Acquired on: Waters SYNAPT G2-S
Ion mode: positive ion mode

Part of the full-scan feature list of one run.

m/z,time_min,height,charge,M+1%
213.887,1.55,1.2e2,-,-
240.885,1.55,1.1e2,-,-
172.986,1.56,2.2e2,-,-
191.085,1.56,1.6e2,-,-
164.915,1.56,1.3e2,-,-
192.982,1.56,1.1e2,-,-
226.875,1.56,1.0e2,-,-
273.877,1.56,1.0e2,-,-
168.955,1.58,1.6e2,-,-
153.003,1.58,1.5e2,-,-
211.937,1.58,1.4e2,-,-
276.906,1.60,1.6e2,-,-
171.964,1.60,8.7e1,-,-
221.163,1.60,8.5e1,-,-
217.103,1.61,1.7e2,-,-
250.962,1.61,1.5e2,-,-
114.948,1.61,1.3e2,-,-
190.964,1.61,1.3e2,-,-
157.960,1.61,1.2e2,-,-
168.958,1.61,1.1e2,-,-
248.941,1.61,1.1e2,-,-
100.956,1.61,8.5e1,-,-
302.895,1.63,8.4e1,-,-
355.069,1.66,2.1e2,-,-
190.995,1.66,2.1e2,-,-
371.102,1.66,1.5e2,-,-
228.874,1.66,1.3e2,-,-
318.867,1.66,1.2e2,-,-
104.963,1.66,1.1e2,-,-
212.948,1.66,1.1e2,-,-
221.153,1.66,8.5e1,-,-
176.980,1.68,2.1e2,-,-
256.901,1.68,1.2e2,-,-
188.935,1.68,1.0e2,-,-
154.979,1.68,9.5e1,-,-
213.163,1.68,8.5e1,-,-
132.102,1.68,8.1e1,-,-
159.013,1.69,1.5e2,-,-
220.110,1.69,1.3e2,-,-
252.898,1.69,8.0e1,-,-
139.963,1.69,7.6e1,-,-
274.895,1.71,1.4e2,-,-
318.051,1.71,1.4e2,-,-
294.917,1.71,1.1e2,-,-
190.873,1.71,8.9e1,-,-
219.873,1.71,8.8e1,-,-
258.862,1.71,7.6e1,-,-
272.930,1.73,1.6e2,-,-
254.868,1.73,1.5e2,-,-
163.111,1.73,1.4e2,-,-
231.898,1.73,1.2e2,-,-
172.976,1.73,1.1e2,-,-
262.861,1.73,1.1e2,-,-
164.947,1.73,9.1e1,-,-
108.958,1.73,9.0e1,-,-
217.939,1.73,8.1e1,-,-
232.929,1.73,7.8e1,-,-
245.079,1.74,1.6e2,-,-
282.218,1.74,1.1e2,-,-
242.923,1.74,9.2e1,-,-
381.078,1.74,9.1e1,-,-
232.925,1.74,7.8e1,-,-
246.885,1.74,7.6e1,-,-
282.049,1.76,1.6e2,-,-
180.888,1.76,1.4e2,-,-
114.968,1.76,1.3e2,-,-
229.893,1.76,1.2e2,-,-
215.932,1.76,1.1e2,-,-
309.199,1.76,1.1e2,-,-
125.026,1.76,9.6e1,-,-
207.985,1.76,9.0e1,-,-
180.925,1.76,8.5e1,-,-
151.006,1.76,8.3e1,-,-
211.940,1.78,1.3e2,-,-
256.901,1.78,1.2e2,-,-
293.106,1.78,1.1e2,-,-
135.956,1.78,1.1e2,-,-
258.902,1.78,1.0e2,-,-
212.902,1.78,1.0e2,-,-
130.008,1.78,9.4e1,-,-
184.992,1.81,1.7e2,-,-
192.930,1.81,8.5e1,-,-
203.904,1.81,8.0e1,-,-
178.949,1.82,1.8e2,-,-
176.981,1.82,1.6e2,-,-
122.019,1.82,1.6e2,-,-
184.939,1.82,1.4e2,-,-
198.910,1.82,1.0e2,-,-
233.070,1.82,8.6e1,-,-
247.902,1.82,8.5e1,-,-
239.161,1.82,8.1e1,-,-
240.925,1.82,7.5e1,-,-
172.952,1.84,1.8e2,-,-
195.120,1.84,1.4e2,-,-
220.934,1.84,1.2e2,-,-
414.265,1.84,1.1e2,-,-
248.939,1.84,1.0e2,-,-
256.888,1.84,8.7e1,-,-
160.916,1.86,1.5e2,-,-
164.930,1.86,1.3e2,-,-
120.012,1.86,8.1e1,-,-
174.950,1.87,1.6e2,-,-
172.989,1.87,1.4e2,-,-
108.958,1.87,1.4e2,-,-
156.890,1.87,1.2e2,-,-
187.933,1.87,8.0e1,-,-
131.086,1.89,1.5e2,-,-
240.889,1.89,1.4e2,-,-
218.938,1.89,1.3e2,-,-
212.936,1.89,1.3e2,-,-
232.919,1.89,1.3e2,-,-
246.110,1.89,9.2e1,-,-
459.810,1.89,9.1e1,-,-
152.914,1.89,8.9e1,-,-
136.922,1.89,7.7e1,-,-
194.935,1.89,7.4e1,-,-
249.157,1.91,1.6e2,-,-
276.910,1.91,1.6e2,-,-
226.924,1.91,1.4e2,-,-
217.119,1.91,1.3e2,-,-
296.847,1.91,1.1e2,-,-
156.077,1.91,9.8e1,-,-
119.089,1.91,9.3e1,-,-
187.927,1.91,8.7e1,-,-
244.885,1.91,8.1e1,-,-
226.926,1.92,1.4e2,-,-
290.889,1.92,1.3e2,-,-
186.185,1.92,1.2e2,-,-
226.895,1.92,1.2e2,-,-
187.002,1.92,1.0e2,-,-
292.888,1.92,9.9e1,-,-
158.928,1.92,7.7e1,-,-
119.087,1.95,1.9e2,-,-
172.993,1.95,1.9e2,-,-
118.943,1.95,1.7e2,-,-
257.877,1.95,1.1e2,-,-
226.891,1.95,9.7e1,-,-
272.876,1.97,1.8e2,-,-
282.220,1.97,1.5e2,-,-
218.942,1.97,1.2e2,-,-
172.921,1.97,1.2e2,-,-
208.912,1.97,1.1e2,-,-
223.930,1.97,8.4e1,-,-
256.885,1.97,8.3e1,-,-
298.853,1.97,7.9e1,-,-
182.980,1.99,1.6e2,-,-
216.924,1.99,1.4e2,-,-
153.003,1.99,1.4e2,-,-
194.941,1.99,1.2e2,-,-
153.952,1.99,9.2e1,-,-
158.958,2.00,1.8e2,-,-
179.911,2.00,1.5e2,-,-
175.952,2.00,1.5e2,-,-
159.946,2.00,1.4e2,-,-
176.988,2.00,1.4e2,-,-
175.972,2.00,1.4e2,-,-
232.930,2.00,1.3e2,-,-
250.962,2.02,1.9e2,-,-
209.928,2.02,1.4e2,-,-
198.910,2.02,1.3e2,-,-
166.930,2.02,1.2e2,-,-
290.891,2.02,1.0e2,-,-
205.935,2.02,9.5e1,-,-
172.152,2.04,1.7e2,-,-
217.102,2.04,1.6e2,-,-
171.977,2.04,1.6e2,-,-
122.972,2.04,1.3e2,-,-
269.918,2.04,1.3e2,-,-
264.898,2.04,1.2e2,-,-
185.939,2.04,1.2e2,-,-
179.127,2.04,1.0e2,-,-
270.884,2.04,8.3e1,-,-
302.893,2.04,7.8e1,-,-
213.887,2.04,7.6e1,-,-
220.180,2.05,2.1e2,-,-
191.085,2.05,2.0e2,-,-
293.109,2.05,1.8e2,-,-
299.292,2.05,1.7e2,-,-
190.983,2.05,1.2e2,-,-
218.870,2.05,1.2e2,-,-
185.028,2.05,1.1e2,-,-
278.903,2.05,1.1e2,-,-
226.875,2.05,1.0e2,-,-
114.091,2.05,9.7e1,-,-
209.939,2.05,8.8e1,-,-
164.917,2.07,1.6e2,-,-
158.978,2.07,1.5e2,-,-
114.971,2.07,1.4e2,-,-
230.869,2.07,1.1e2,-,-
319.086,2.07,9.9e1,-,-
224.964,2.07,9.3e1,-,-
173.133,2.07,8.9e1,-,-
247.903,2.07,7.8e1,-,-
215.124,2.10,2.1e2,-,-
220.935,2.10,1.8e2,-,-
136.953,2.10,1.4e2,-,-
168.975,2.10,1.3e2,-,-
256.898,2.10,1.3e2,-,-
152.904,2.10,1.0e2,-,-
266.911,2.10,8.5e1,-,-
309.203,2.12,1.6e2,-,-
248.900,2.12,1.5e2,-,-
224.915,2.12,1.5e2,-,-
224.929,2.12,1.5e2,-,-
162.969,2.12,1.3e2,-,-
268.922,2.12,1.0e2,-,-
214.898,2.12,1.0e2,-,-
144.958,2.12,9.7e1,-,-
221.162,2.12,8.3e1,-,-
228.874,2.13,1.5e2,-,-
164.970,2.13,1.4e2,-,-
180.925,2.13,8.9e1,-,-
172.922,2.13,8.9e1,-,-
203.015,2.13,8.0e1,-,-
136.990,2.15,2.2e2,-,-
227.175,2.15,1.6e2,-,-
172.862,2.15,1.1e2,-,-
163.112,2.15,1.1e2,-,-
362.856,2.15,8.4e1,-,-
182.982,2.15,8.2e1,-,-
184.993,2.17,2.0e2,-,-
232.955,2.17,1.6e2,-,-
286.894,2.17,1.4e2,-,-
208.958,2.17,1.2e2,-,-
117.070,2.17,1.0e2,-,-
144.958,2.17,9.7e1,-,-
260.918,2.17,9.1e1,-,-
226.930,2.17,8.8e1,-,-
174.951,2.18,2.1e2,-,-
365.107,2.18,1.5e2,-,-
172.975,2.18,1.1e2,-,-
133.925,2.18,8.6e1,-,-
176.970,2.20,1.1e2,-,-
304.892,2.20,1.1e2,-,-
290.889,2.20,9.7e1,-,-
122.973,2.20,9.0e1,-,-
190.873,2.20,8.1e1,-,-
229.891,2.22,1.7e2,-,-
414.270,2.22,1.4e2,-,-
178.921,2.22,1.3e2,-,-
179.126,2.22,1.0e2,-,-
139.962,2.22,1.0e2,-,-
203.004,2.25,2.0e2,-,-
180.974,2.25,1.9e2,-,-
212.924,2.25,1.3e2,-,-
276.874,2.25,1.3e2,-,-
146.904,2.25,1.2e2,-,-
203.903,2.25,8.9e1,-,-
362.856,2.25,8.4e1,-,-
355.069,2.26,1.6e2,-,-
195.912,2.26,1.4e2,-,-
284.891,2.26,1.3e2,-,-
112.052,2.26,1.1e2,-,-
193.942,2.26,1.0e2,-,-
194.922,2.26,9.4e1,-,-
273.879,2.26,8.8e1,-,-
146.959,2.26,8.3e1,-,-
192.942,2.28,1.6e2,-,-
167.019,2.28,1.6e2,-,-
288.923,2.28,1.6e2,-,-
166.947,2.28,9.0e1,-,-
138.964,2.30,2.3e2,-,-
168.956,2.30,1.4e2,-,-
176.915,2.30,1.3e2,-,-
284.896,2.30,1.2e2,-,-
208.912,2.30,1.0e2,-,-
240.891,2.30,9.9e1,-,-
213.933,2.31,2.0e2,-,-
276.909,2.31,1.6e2,-,-
274.897,2.31,1.5e2,-,-
286.887,2.31,1.4e2,-,-
238.943,2.31,1.2e2,-,-
232.923,2.31,1.2e2,-,-
240.887,2.31,1.0e2,-,-
278.832,2.31,9.7e1,-,-
190.963,2.31,7.7e1,-,-
172.986,2.33,1.9e2,-,-
248.899,2.33,1.7e2,-,-
232.908,2.33,1.6e2,-,-
297.081,2.33,1.4e2,-,-
159.946,2.33,1.2e2,-,-
203.015,2.33,9.7e1,-,-
234.865,2.33,9.2e1,-,-
435.168,2.33,9.0e1,-,-
181.935,2.33,7.9e1,-,-
223.064,2.35,2.1e2,-,-
118.968,2.35,1.8e2,-,-
288.927,2.35,1.6e2,-,-
192.982,2.35,1.4e2,-,-
164.930,2.35,1.4e2,-,-
220.112,2.35,1.4e2,-,-
171.978,2.35,1.2e2,-,-
282.049,2.35,1.1e2,-,-
275.876,2.35,1.1e2,-,-
233.072,2.35,1.1e2,-,-
117.071,2.35,1.1e2,-,-
169.917,2.35,1.0e2,-,-
192.915,2.35,8.7e1,-,-
150.992,2.35,8.6e1,-,-
187.929,2.35,8.5e1,-,-
258.892,2.35,8.3e1,-,-
282.221,2.36,1.6e2,-,-
172.942,2.36,1.3e2,-,-
150.967,2.36,1.0e2,-,-
224.916,2.36,9.6e1,-,-
165.054,2.36,9.1e1,-,-
232.960,2.36,8.9e1,-,-
218.939,2.39,1.8e2,-,-
190.944,2.39,1.6e2,-,-
256.890,2.39,1.5e2,-,-
228.873,2.39,1.5e2,-,-
164.916,2.39,1.4e2,-,-
210.950,2.39,1.4e2,-,-
269.919,2.39,9.9e1,-,-
237.946,2.39,9.3e1,-,-
296.919,2.39,7.8e1,-,-
270.918,2.41,1.6e2,-,-
186.921,2.41,1.5e2,-,-
245.866,2.41,1.4e2,-,-
198.920,2.41,1.4e2,-,-
184.930,2.43,1.5e2,-,-
258.952,2.43,1.1e2,-,-
242.921,2.43,8.0e1,-,-
365.104,2.44,2.2e2,-,-
136.989,2.44,2.0e2,-,-
191.084,2.44,1.8e2,-,-
190.987,2.44,1.7e2,-,-
213.160,2.44,1.3e2,-,-
209.929,2.44,1.3e2,-,-
174.933,2.44,1.2e2,-,-
252.878,2.44,1.1e2,-,-
179.907,2.44,1.0e2,-,-
213.922,2.44,8.7e1,-,-
228.947,2.46,1.4e2,-,-
194.909,2.46,1.3e2,-,-
102.970,2.46,9.2e1,-,-
132.102,2.46,8.9e1,-,-
125.026,2.46,8.9e1,-,-
459.815,2.46,8.7e1,-,-
224.924,2.48,1.4e2,-,-
177.956,2.48,1.3e2,-,-
146.904,2.48,7.7e1,-,-
208.882,2.48,7.6e1,-,-
185.912,2.49,1.7e2,-,-
245.078,2.49,1.4e2,-,-
198.910,2.49,1.4e2,-,-
172.978,2.49,1.3e2,-,-
262.864,2.49,1.1e2,-,-
114.964,2.49,1.1e2,-,-
211.939,2.49,1.0e2,-,-
160.916,2.49,1.0e2,-,-
215.930,2.49,9.8e1,-,-
240.885,2.49,9.8e1,-,-
298.880,2.49,9.5e1,-,-
190.984,2.49,8.8e1,-,-
170.942,2.49,8.8e1,-,-
246.933,2.49,8.3e1,-,-
195.913,2.51,1.3e2,-,-
164.946,2.51,1.3e2,-,-
164.931,2.51,1.1e2,-,-
218.934,2.51,8.8e1,-,-
299.295,2.54,2.1e2,-,-
176.948,2.54,1.8e2,-,-
134.974,2.54,1.3e2,-,-
188.937,2.54,1.2e2,-,-
278.894,2.54,9.2e1,-,-
258.899,2.54,7.9e1,-,-
187.002,2.54,7.6e1,-,-
170.925,2.56,1.8e2,-,-
171.015,2.56,1.2e2,-,-
220.180,2.56,1.2e2,-,-
152.903,2.56,1.1e2,-,-
192.981,2.56,9.5e1,-,-
304.890,2.56,9.3e1,-,-
192.913,2.56,8.4e1,-,-
119.089,2.57,1.8e2,-,-
108.958,2.57,1.4e2,-,-
217.104,2.57,1.1e2,-,-
102.948,2.57,9.3e1,-,-
134.919,2.57,9.0e1,-,-
226.873,2.57,8.4e1,-,-
180.110,2.57,8.4e1,-,-
193.907,2.57,8.4e1,-,-
182.980,2.59,1.6e2,-,-
290.888,2.59,1.3e2,-,-
224.917,2.59,1.2e2,-,-
239.161,2.59,1.0e2,-,-
182.991,2.59,8.3e1,-,-
172.152,2.61,1.7e2,-,-
194.925,2.61,1.6e2,-,-
209.941,2.61,1.4e2,-,-
274.878,2.61,1.3e2,-,-
284.895,2.61,1.2e2,-,-
258.151,2.61,8.9e1,-,-
153.953,2.61,7.9e1,-,-
176.961,2.61,7.8e1,-,-
217.120,2.61,7.5e1,-,-
116.932,2.62,1.9e2,-,-
176.973,2.62,1.5e2,-,-
169.925,2.62,1.5e2,-,-
